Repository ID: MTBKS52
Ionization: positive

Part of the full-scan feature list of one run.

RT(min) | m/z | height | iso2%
14.08 | 142.991 | 2.2e1 | -
14.09 | 143.963 | 5.8e1 | -
14.09 | 141.986 | 3.8e1 | -
14.11 | 111.523 | 4.8e1 | -
14.11 | 284.904 | 2.5e1 | -
14.11 | 550.364 | 1.4e1 | -
14.12 | 397.359 | 2.1e1 | -
14.14 | 109.107 | 3.0e1 | -
14.14 | 101.077 | 3.0e1 | -
14.14 | 753.369 | 1.9e1 | -
14.14 | 433.055 | 1.5e1 | -
14.15 | 417.218 | 4.9e1 | -
14.15 | 332.132 | 4.3e1 | -
14.15 | 309.091 | 2.5e1 | -
14.15 | 225.042 | 2.3e1 | -
14.15 | 223.166 | 2.2e1 | -
14.15 | 195.135 | 2.1e1 | -
14.15 | 113.970 | 1.9e1 | -
14.15 | 137.135 | 1.6e1 | -
14.16 | 610.328 | 6.1e1 | -
14.16 | 616.373 | 3.5e1 | -
14.16 | 243.204 | 4.7e1 | -
14.17 | 599.364 | 4.7e1 | -
14.19 | 1045.529 | 6.5e1 | -
14.20 | 143.966 | 3.9e1 | -
14.21 | 867.252 | 5.8e1 | -
14.21 | 1438.820 | 4.4e1 | -
14.21 | 1145.606 | 3.6e1 | -
14.21 | 726.344 | 3.4e1 | -
14.21 | 587.303 | 3.2e1 | -
14.21 | 141.989 | 2.5e1 | -
14.21 | 100.016 | 2.3e1 | -
14.21 | 272.084 | 2.2e1 | -
14.21 | 569.297 | 2.1e1 | -
14.22 | 627.310 | 8.2e1 | -
14.22 | 768.336 | 7.4e1 | -
14.22 | 765.329 | 7.3e1 | -
14.22 | 1450.263 | 5.5e1 | -
14.22 | 691.369 | 5.4e1 | -
14.22 | 505.321 | 5.2e1 | -
14.22 | 726.361 | 5.0e1 | -
14.22 | 808.316 | 3.1e1 | -
14.22 | 179.144 | 2.2e1 | -
14.22 | 753.377 | 2.1e1 | -
14.22 | 1123.035 | 1.5e1 | -
14.22 | 749.368 | 7.9e1 | -
14.22 | 273.073 | 7.6e1 | -
14.22 | 764.323 | 6.5e1 | -
14.22 | 513.363 | 6.3e1 | -
14.22 | 649.351 | 6.0e1 | -
14.22 | 691.353 | 5.4e1 | -
14.22 | 798.473 | 4.7e1 | -
14.22 | 1449.780 | 4.3e1 | -
14.22 | 1093.558 | 4.2e1 | -
14.22 | 269.077 | 4.1e1 | -
14.22 | 253.174 | 3.7e1 | -
14.22 | 661.291 | 3.6e1 | -
14.22 | 1479.700 | 3.4e1 | -
14.22 | 1805.956 | 1.4e1 | -
14.23 | 725.355 | 4.1e1 | -
14.23 | 487.304 | 3.6e1 | -
14.23 | 650.377 | 3.6e1 | -
14.23 | 1477.746 | 3.1e1 | -
14.23 | 831.244 | 3.1e1 | -
14.23 | 1422.817 | 2.3e1 | -
14.23 | 818.318 | 2.2e1 | -
14.23 | 761.313 | 2.1e1 | -
14.24 | 816.323 | 5.3e1 | -
14.24 | 141.985 | 4.1e1 | -
14.24 | 720.397 | 2.5e1 | -
14.25 | 435.256 | 2.5e1 | -
14.26 | 649.368 | 5.7e1 | -
14.26 | 665.353 | 2.4e1 | -
14.26 | 799.483 | 2.0e1 | -
14.27 | 741.866 | 6.5e1 | -
14.27 | 254.081 | 3.6e1 | -
14.27 | 142.992 | 1.4e1 | -
14.27 | 765.342 | 7.0e1 | -
14.27 | 831.226 | 3.1e1 | -
14.27 | 768.826 | 2.9e1 | -
14.27 | 255.078 | 2.2e1 | -
14.27 | 375.193 | 1.6e1 | -
14.27 | 552.515 | 1.5e1 | -
14.27 | 529.352 | 1.4e1 | -
14.28 | 769.328 | 6.4e1 | -
14.28 | 245.218 | 5.5e1 | -
14.28 | 632.365 | 2.6e1 | -
14.28 | 1195.650 | 2.5e1 | -
14.28 | 356.282 | 2.0e1 | -
14.28 | 223.988 | 1.9e1 | -
14.29 | 561.306 | 6.5e1 | -
14.29 | 1250.544 | 4.4e1 | -
14.29 | 411.196 | 3.3e1 | -
14.29 | 585.395 | 3.2e1 | -
14.29 | 374.285 | 2.2e1 | -
14.30 | 317.198 | 5.5e1 | -
14.30 | 1193.638 | 5.2e1 | -
14.30 | 635.390 | 4.3e1 | -
14.30 | 365.226 | 2.9e1 | -
14.30 | 181.124 | 2.7e1 | -
14.31 | 573.354 | 7.9e1 | -
14.31 | 598.367 | 4.9e1 | -
14.31 | 597.356 | 4.6e1 | -
14.31 | 167.110 | 3.0e1 | -
14.31 | 381.233 | 2.7e1 | -
14.32 | 299.186 | 2.3e1 | -
14.33 | 184.985 | 6.5e1 | -
14.33 | 243.880 | 3.4e1 | -
14.33 | 184.983 | 6.6e1 | -
14.33 | 245.879 | 1.9e1 | -
14.33 | 100.019 | 1.8e1 | -
14.34 | 182.961 | 3.4e1 | -
14.34 | 145.954 | 2.8e1 | -
14.35 | 712.410 | 4.2e1 | -
14.36 | 613.164 | 3.4e1 | -
14.36 | 269.090 | 2.8e1 | -
14.36 | 487.327 | 1.8e1 | -
14.37 | 223.984 | 2.6e1 | -
14.37 | 917.442 | 2.5e1 | -
14.37 | 241.878 | 1.4e1 | -
14.37 | 165.988 | 1.4e1 | -
14.38 | 503.690 | 2.0e1 | -
14.38 | 449.233 | 8.2e1 | -
14.38 | 537.151 | 6.2e1 | -
14.39 | 639.083 | 4.3e1 | -
14.40 | 947.454 | 6.8e1 | -
14.40 | 734.391 | 5.5e1 | -
14.40 | 512.195 | 4.4e1 | -
14.40 | 269.087 | 3.9e1 | -
14.40 | 948.443 | 3.8e1 | -
14.40 | 781.260 | 2.7e1 | -
14.40 | 272.078 | 2.7e1 | -
14.40 | 861.451 | 2.5e1 | -
14.40 | 115.965 | 2.5e1 | -
14.40 | 780.253 | 2.3e1 | -
14.40 | 145.957 | 1.9e1 | -
14.40 | 580.553 | 1.5e1 | -
14.40 | 501.197 | 1.5e1 | -
14.40 | 709.078 | 1.4e1 | -
14.41 | 502.194 | 7.5e1 | -
14.41 | 291.597 | 4.8e1 | -
14.41 | 1503.579 | 3.1e1 | -
14.41 | 539.653 | 3.0e1 | -
14.41 | 100.016 | 1.8e1 | -
14.42 | 511.694 | 4.2e1 | -
14.42 | 564.509 | 2.0e1 | -
14.42 | 634.382 | 1.6e1 | -
14.43 | 1019.378 | 4.4e1 | -
14.43 | 291.603 | 3.7e1 | -
14.43 | 433.208 | 3.5e1 | -
14.43 | 600.380 | 2.7e1 | -
14.43 | 512.701 | 2.5e1 | -
14.43 | 1026.371 | 1.5e1 | -
14.44 | 511.197 | 7.9e1 | -
14.44 | 1024.385 | 4.1e1 | -
14.44 | 538.152 | 4.0e1 | -
14.44 | 478.418 | 1.5e1 | -
14.44 | 990.452 | 1.4e1 | -
14.45 | 578.154 | 5.7e1 | -
14.45 | 502.693 | 3.5e1 | -
14.45 | 1121.302 | 2.1e1 | -
14.45 | 269.584 | 1.4e1 | -
14.46 | 290.600 | 8.1e1 | -
14.46 | 542.162 | 5.3e1 | -
14.46 | 433.215 | 3.7e1 | -
14.46 | 543.164 | 3.1e1 | -
14.46 | 101.079 | 2.5e1 | -
14.46 | 417.223 | 2.5e1 | -
14.46 | 493.188 | 2.5e1 | -
14.46 | 391.213 | 2.4e1 | -
14.46 | 521.184 | 2.0e1 | -
14.46 | 765.422 | 1.8e1 | -
14.46 | 732.385 | 1.6e1 | -
14.46 | 313.886 | 1.4e1 | -
14.47 | 1023.366 | 6.2e1 | -
14.47 | 511.703 | 4.1e1 | -
14.47 | 186.977 | 3.4e1 | -
14.47 | 541.645 | 1.4e1 | -
14.48 | 641.070 | 2.9e1 | -
14.49 | 731.381 | 3.1e1 | -
14.49 | 374.285 | 2.7e1 | -
14.49 | 527.219 | 2.3e1 | -
14.49 | 452.356 | 2.3e1 | -
14.49 | 304.965 | 2.0e1 | -
14.49 | 566.526 | 1.6e1 | -
14.49 | 492.431 | 1.6e1 | -
14.49 | 352.306 | 8.0e1 | -
14.49 | 685.081 | 2.8e1 | -
14.50 | 687.075 | 2.5e1 | -
14.50 | 492.422 | 1.5e1 | -
14.51 | 182.961 | 3.0e1 | -
14.51 | 337.263 | 2.3e1 | -
14.52 | 527.209 | 3.1e1 | -
14.52 | 417.216 | 2.7e1 | -
14.52 | 512.701 | 2.5e1 | -
14.53 | 186.975 | 2.8e1 | -
14.53 | 989.454 | 2.4e1 | -
14.53 | 145.957 | 2.2e1 | -
14.53 | 450.251 | 1.9e1 | -
14.53 | 113.968 | 1.5e1 | -
14.53 | 640.276 | 1.4e1 | -
14.54 | 561.375 | 3.9e1 | -
14.54 | 731.373 | 3.6e1 | -
14.54 | 723.423 | 2.5e1 | -
14.54 | 680.444 | 2.5e1 | -
14.54 | 765.395 | 3.0e1 | -
14.54 | 512.201 | 3.0e1 | -
14.54 | 223.987 | 2.4e1 | -
14.54 | 687.066 | 2.1e1 | -
14.54 | 607.143 | 1.9e1 | -
14.55 | 111.522 | 4.3e1 | -
14.55 | 186.983 | 2.6e1 | -
14.55 | 508.464 | 2.1e1 | -
14.55 | 165.987 | 2.0e1 | -
14.56 | 764.402 | 7.5e1 | -
14.56 | 758.440 | 5.3e1 | -
14.56 | 502.198 | 2.4e1 | -
14.56 | 468.438 | 2.1e1 | -
14.56 | 284.907 | 1.8e1 | -
14.57 | 988.463 | 2.4e1 | -
14.57 | 245.875 | 2.1e1 | -
14.57 | 482.455 | 1.5e1 | -
14.58 | 529.348 | 2.4e1 | -
14.58 | 538.505 | 1.7e1 | -
14.58 | 732.395 | 1.5e1 | -
14.59 | 550.492 | 1.5e1 | -
14.59 | 578.538 | 1.4e1 | -
14.60 | 184.981 | 6.4e1 | -
14.60 | 543.169 | 3.5e1 | -
14.60 | 145.962 | 3.3e1 | -
14.60 | 615.369 | 1.8e1 | -
14.60 | 450.238 | 1.4e1 | -
14.60 | 987.444 | 4.1e1 | -
14.60 | 313.898 | 1.9e1 | -
14.61 | 270.594 | 2.7e1 | -
14.61 | 101.075 | 2.4e1 | -
14.62 | 100.018 | 1.7e1 | -
14.62 | 509.453 | 1.4e1 | -
14.63 | 374.280 | 2.9e1 | -
14.63 | 989.465 | 2.3e1 | -
14.63 | 522.465 | 1.8e1 | -
14.63 | 576.512 | 1.8e1 | -
14.63 | 482.436 | 1.7e1 | -
14.64 | 352.305 | 4.7e1 | -
14.64 | 141.961 | 2.5e1 | -
14.64 | 245.879 | 2.3e1 | -
14.64 | 480.433 | 1.7e1 | -
14.65 | 182.966 | 4.0e1 | -
14.65 | 536.496 | 1.8e1 | -
14.65 | 655.288 | 7.3e1 | -
14.65 | 367.610 | 6.8e1 | -
14.65 | 388.122 | 5.1e1 | -
14.65 | 542.173 | 3.1e1 | -
14.66 | 738.330 | 7.7e1 | -
14.66 | 668.302 | 6.4e1 | -
14.66 | 696.297 | 4.5e1 | -
14.66 | 725.315 | 3.3e1 | -
14.66 | 782.187 | 3.0e1 | -
14.66 | 781.217 | 2.9e1 | -
14.66 | 312.253 | 2.5e1 | -
14.67 | 497.281 | 5.9e1 | -
14.67 | 384.167 | 2.3e1 | -
14.67 | 506.441 | 2.2e1 | -
14.67 | 335.251 | 1.7e1 | -
14.67 | 583.364 | 1.6e1 | -
14.67 | 560.473 | 1.6e1 | -
14.68 | 141.986 | 5.0e1 | -
14.68 | 547.370 | 4.3e1 | -
14.68 | 599.375 | 2.9e1 | -
14.68 | 540.517 | 2.4e1 | -
14.68 | 383.667 | 2.2e1 | -
14.68 | 145.956 | 2.1e1 | -
14.68 | 624.274 | 1.9e1 | -
14.68 | 622.579 | 1.7e1 | -
14.68 | 522.479 | 1.7e1 | -
14.68 | 734.412 | 1.6e1 | -
14.69 | 618.380 | 3.1e1 | -
14.69 | 811.327 | 2.9e1 | -
14.69 | 550.505 | 2.2e1 | -
14.70 | 625.284 | 3.1e1 | -
14.70 | 632.582 | 1.4e1 | -
14.71 | 520.450 | 1.6e1 | -
14.71 | 540.170 | 2.8e1 | -
14.71 | 504.428 | 1.5e1 | -
14.72 | 691.403 | 4.0e1 | -
14.72 | 284.907 | 3.1e1 | -
14.72 | 566.520 | 2.5e1 | -
14.72 | 165.985 | 2.3e1 | -
14.72 | 506.435 | 2.0e1 | -
14.72 | 767.353 | 1.9e1 | -
14.72 | 546.476 | 1.8e1 | -
14.72 | 684.111 | 1.5e1 | -
14.72 | 1023.383 | 1.5e1 | -
14.73 | 496.451 | 2.5e1 | -
14.73 | 606.561 | 2.3e1 | -
14.73 | 552.513 | 2.3e1 | -
14.74 | 620.560 | 1.8e1 | -
14.74 | 602.533 | 1.6e1 | -
14.75 | 508.247 | 5.8e1 | -
14.75 | 304.966 | 3.1e1 | -
14.75 | 291.600 | 3.0e1 | -
14.75 | 526.493 | 1.7e1 | -
14.76 | 560.481 | 2.0e1 | -
14.76 | 673.387 | 5.1e1 | -
14.76 | 564.508 | 2.2e1 | -
14.76 | 768.379 | 1.5e1 | -
14.76 | 1023.408 | 1.5e1 | -
14.76 | 813.319 | 1.5e1 | -
14.76 | 728.425 | 1.5e1 | -
14.76 | 478.415 | 1.4e1 | -
14.77 | 767.403 | 2.7e1 | -
14.77 | 608.553 | 2.1e1 | -
14.77 | 646.593 | 1.9e1 | -
14.78 | 743.379 | 5.5e1 | -
14.78 | 243.878 | 5.4e1 | -
14.78 | 186.977 | 3.6e1 | -
14.78 | 969.496 | 3.2e1 | -
14.78 | 544.174 | 2.3e1 | -
14.78 | 590.536 | 1.9e1 | -
14.78 | 468.432 | 1.7e1 | -
14.79 | 485.260 | 8.0e1 | -
14.79 | 727.428 | 3.1e1 | -
14.79 | 534.470 | 2.7e1 | -
14.79 | 687.087 | 2.5e1 | -
14.79 | 580.153 | 2.3e1 | -
14.79 | 538.482 | 2.3e1 | -
14.79 | 142.995 | 2.0e1 | -
14.79 | 568.542 | 1.8e1 | -
14.79 | 492.428 | 1.8e1 | -
14.79 | 384.174 | 1.7e1 | -
14.80 | 354.321 | 4.7e1 | -
14.80 | 690.433 | 2.5e1 | -
14.80 | 674.389 | 2.2e1 | -
14.80 | 509.237 | 1.6e1 | -
14.81 | 543.172 | 5.6e1 | -
14.81 | 480.430 | 2.1e1 | -
14.81 | 270.086 | 2.0e1 | -
14.81 | 692.411 | 1.5e1 | -
14.82 | 868.495 | 3.2e1 | -
14.82 | 590.514 | 3.0e1 | -
14.82 | 522.465 | 2.9e1 | -
14.82 | 546.460 | 2.5e1 | -
14.82 | 1025.416 | 2.0e1 | -
14.82 | 117.967 | 1.4e1 | -
14.82 | 676.622 | 1.4e1 | -
14.82 | 454.208 | 5.2e1 | -
14.82 | 542.174 | 4.6e1 | -
14.82 | 851.462 | 3.2e1 | -
14.82 | 110.022 | 2.8e1 | -
14.83 | 594.551 | 3.0e1 | -
14.83 | 580.539 | 2.8e1 | -
14.83 | 970.490 | 2.0e1 | -
14.83 | 244.875 | 1.4e1 | -
14.84 | 508.236 | 6.5e1 | -
14.84 | 494.450 | 3.1e1 | -
14.84 | 486.261 | 2.5e1 | -
14.84 | 687.095 | 2.3e1 | -
14.84 | 660.595 | 1.5e1 | -
14.85 | 536.480 | 2.7e1 | -
14.85 | 580.182 | 2.4e1 | -
14.85 | 715.141 | 2.0e1 | -
14.86 | 618.554 | 2.5e1 | -
14.86 | 540.163 | 1.9e1 | -
14.86 | 616.540 | 1.7e1 | -
14.86 | 113.969 | 1.6e1 | -
14.87 | 576.502 | 2.6e1 | -
14.87 | 604.546 | 2.3e1 | -
14.87 | 291.610 | 2.1e1 | -
14.87 | 602.526 | 1.7e1 | -
14.87 | 435.242 | 1.4e1 | -
14.87 | 534.465 | 2.9e1 | -
14.87 | 241.881 | 2.6e1 | -
14.87 | 484.465 | 1.6e1 | -
14.87 | 644.561 | 1.5e1 | -
14.88 | 543.164 | 5.5e1 | -
14.88 | 633.366 | 3.0e1 | -
14.88 | 526.500 | 2.7e1 | -
14.88 | 592.545 | 2.5e1 | -
14.88 | 532.463 | 2.3e1 | -
14.88 | 450.239 | 2.3e1 | -
14.88 | 568.552 | 2.2e1 | -
14.88 | 518.433 | 2.1e1 | -
14.88 | 521.449 | 1.8e1 | -
14.88 | 593.542 | 1.7e1 | -
14.89 | 615.380 | 3.1e1 | -
14.89 | 686.607 | 1.6e1 | -
14.90 | 467.242 | 6.5e1 | -
14.90 | 599.369 | 5.0e1 | -
14.90 | 617.376 | 4.1e1 | -
14.90 | 548.479 | 2.6e1 | -
14.90 | 566.538 | 2.3e1 | -
14.90 | 650.612 | 2.2e1 | -
14.90 | 138.979 | 2.0e1 | -
14.90 | 239.230 | 1.9e1 | -
14.90 | 992.472 | 1.6e1 | -
14.91 | 465.234 | 3.9e1 | -
14.91 | 578.525 | 2.9e1 | -
14.91 | 498.470 | 2.1e1 | -
14.91 | 582.201 | 2.1e1 | -
14.91 | 624.603 | 2.0e1 | -
